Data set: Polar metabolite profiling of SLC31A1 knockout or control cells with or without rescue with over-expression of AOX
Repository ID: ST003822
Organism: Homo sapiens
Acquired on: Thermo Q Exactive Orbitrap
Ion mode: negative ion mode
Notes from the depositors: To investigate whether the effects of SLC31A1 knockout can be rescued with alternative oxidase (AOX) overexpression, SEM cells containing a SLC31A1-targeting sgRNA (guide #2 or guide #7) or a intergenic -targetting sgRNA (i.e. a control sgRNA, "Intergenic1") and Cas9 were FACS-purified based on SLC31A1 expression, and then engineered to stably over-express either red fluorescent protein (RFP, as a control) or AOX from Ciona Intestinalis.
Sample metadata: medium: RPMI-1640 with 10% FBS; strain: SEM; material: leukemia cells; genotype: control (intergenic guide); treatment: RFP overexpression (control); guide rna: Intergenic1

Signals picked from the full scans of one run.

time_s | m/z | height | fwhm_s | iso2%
568 | 175.090 | 4.0e5 | 6 | -
568 | 437.084 | 3.9e5 | 13 | -
568 | 229.036 | 3.2e5 | 16 | -
568 | 146.051 | 3.0e5 | 9 | -
568 | 358.092 | 2.9e5 | 9 | -
568 | 95.980 | 2.8e5 | 78 | -
568 | 200.998 | 2.6e5 | 40 | -
568 | 477.069 | 2.1e5 | 21 | -
568 | 329.113 | 1.9e5 | 11 | -
568 | 112.004 | 1.6e5 | 7 | -
568 | 84.009 | 1.5e5 | 19 | -
568 | 465.091 | 1.1e5 | 4 | -
568 | 255.015 | 9.1e4 | 7 | -
568 | 428.953 | 9.0e4 | 18 | -
568 | 109.030 | 7.8e4 | 7 | -
569 | 505.144 | 1.1e5 | 9 | -
569 | 205.036 | 3.7e5 | 12 | -
569 | 261.073 | 1.4e5 | 11 | -
570 | 175.018 | 1.3e6 | 7 | -
570 | 112.988 | 9.3e5 | 15 | -
570 | 148.994 | 2.9e5 | 62 | -
570 | 401.017 | 2.9e5 | 10 | -
570 | 242.080 | 2.4e5 | 12 | -
570 | 245.063 | 2.2e5 | 12 | -
570 | 100.988 | 1.2e5 | 12 | -
570 | 690.176 | 9.0e4 | 9 | -
570 | 156.996 | 8.9e4 | 18 | -
570 | 465.068 | 7.6e4 | 3 | -
572 | 80.965 | 1.1e6 | 404 | -
572 | 78.959 | 9.4e5 | 6 | -
572 | 122.985 | 4.7e5 | 15 | -
572 | 154.028 | 3.9e5 | 12 | -
572 | 568.131 | 2.2e5 | 13 | -
572 | 733.188 | 2.1e5 | 7 | -
572 | 175.043 | 1.9e5 | 4 | -
572 | 228.065 | 1.8e5 | 9 | -
572 | 155.035 | 1.2e5 | 19 | -
572 | 125.002 | 1.2e5 | 13 | -
572 | 345.046 | 1.1e5 | 9 | -
572 | 229.959 | 1.1e5 | 15 | -
572 | 172.026 | 1.0e5 | 18 | -
572 | 394.052 | 7.3e4 | 4 | -
572 | 226.049 | 7.2e4 | 4 | -
573 | 550.118 | 7.7e5 | 9 | 6
573 | 71.014 | 6.6e5 | 6 | -
573 | 225.065 | 3.1e5 | 9 | -
573 | 139.023 | 2.9e5 | 159 | -
573 | 152.012 | 2.8e5 | 12 | -
573 | 95.962 | 2.5e5 | 12 | -
573 | 280.036 | 1.8e5 | 9 | -
573 | 118.999 | 1.6e5 | 13 | -
573 | 283.067 | 1.4e5 | 21 | -
573 | 88.040 | 1.4e5 | 21 | -
573 | 118.030 | 1.3e5 | 19 | -
573 | 167.035 | 1.3e5 | 15 | -
573 | 862.160 | 1.1e5 | 9 | -
573 | 77.013 | 1.0e5 | 6 | -
573 | 129.030 | 9.7e4 | 7 | -
573 | 129.092 | 8.7e4 | 10 | -
573 | 688.126 | 8.3e4 | 13 | -
573 | 134.025 | 8.3e4 | 10 | -
573 | 106.023 | 7.5e4 | 7 | -
573 | 569.136 | 7.4e4 | 12 | -
573 | 142.051 | 7.1e4 | 6 | -
575 | 374.087 | 7.7e5 | 14 | -
575 | 137.041 | 8.0e5 | 10 | -
575 | 121.030 | 6.3e5 | 467 | -
575 | 218.036 | 5.7e5 | 12 | -
575 | 72.993 | 3.1e5 | 30 | -
575 | 76.012 | 2.7e5 | 13 | -
575 | 153.990 | 2.2e5 | 9 | -
575 | 220.033 | 2.0e5 | 10 | -
575 | 687.129 | 1.7e5 | 13 | -
575 | 144.031 | 1.3e5 | 25 | -
575 | 86.025 | 1.3e5 | 12 | -
575 | 146.025 | 1.2e5 | 7 | -
575 | 131.083 | 1.0e5 | 9 | -
575 | 162.020 | 9.8e4 | 6 | -
575 | 157.087 | 9.7e4 | 15 | -
575 | 197.057 | 9.3e4 | 10 | -
575 | 153.945 | 8.4e4 | 6 | -
575 | 689.129 | 7.3e4 | 12 | -
576 | 393.068 | 2.3e5 | 27 | -
576 | 307.065 | 7.2e5 | 13 | -
576 | 686.126 | 5.5e5 | 12 | -
576 | 433.081 | 2.3e5 | 20 | -
576 | 149.046 | 1.8e5 | 19 | -
576 | 197.977 | 1.8e5 | 12 | -
576 | 300.050 | 1.6e5 | 9 | -
576 | 142.015 | 1.3e5 | 9 | -
576 | 154.047 | 1.1e5 | 12 | -
576 | 185.112 | 1.1e5 | 6 | -
576 | 154.994 | 1.0e5 | 13 | -
576 | 297.084 | 1.0e5 | 9 | -
576 | 525.038 | 9.7e4 | 18 | -
576 | 475.067 | 8.6e4 | 9 | -
578 | 506.059 | 1.7e6 | 13 | 9
578 | 267.072 | 5.5e5 | 22 | -
578 | 331.049 | 2.6e5 | 12 | -
578 | 191.010 | 2.4e5 | 7 | -
